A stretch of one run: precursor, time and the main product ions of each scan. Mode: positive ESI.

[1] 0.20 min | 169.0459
**LOW, <4%** 86.9927; 100.1122; 107.9601; 124.0873; 125.1076
**MID, 4-15%** 100.0244; 105.0035; 110.0089; 129.0199; 130.0173; 136.0458; 147.0310; 148.0278; 164.0404
**HIGH, 15-50%** 95.0605; 118.0351; 146.0301
**TOP, >50%** 128.0196

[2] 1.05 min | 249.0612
**MID, 4-15%** 64.9519; 70.0290; 72.0812; 74.0240; 84.0808; 88.0393; 89.0704; 91.8886; 95.1131; 134.0450; 177.9176; 188.0713; 202.0279; 208.2469; 232.2221; 243.2458
**TOP, >50%** 249.0611

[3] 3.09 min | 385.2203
**LOW, <4%** 58.0841; 84.0809; 88.8806; 107.0858; 108.9346; 121.1016; 129.1024; 144.8256; 149.8616; 179.0703; 315.1944; 345.8421
**MID, 4-15%** 67.0547; 81.0702; 86.0966; 91.8905; 133.1015; 142.1031; 293.1501; 374.2890
**TOP, >50%** 385.2198

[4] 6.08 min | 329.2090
**MID, 4-15%** 80.9482; 91.8891; 95.0856; 98.0407; 109.0651; 111.0434; 158.0594; 182.0408; 184.8891; 192.7765
**HIGH, 15-50%** 90.9766
**TOP, >50%** 329.2089

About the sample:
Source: Mus musculus
Instrument: Q Exactive
Study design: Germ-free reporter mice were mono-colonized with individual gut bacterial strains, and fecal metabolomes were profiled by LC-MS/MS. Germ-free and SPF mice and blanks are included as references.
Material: feces
Treatment: mono-colonized with Paraprevotella xylaniphila
Data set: Mono-Colonized GF Reporter Mice
Accession: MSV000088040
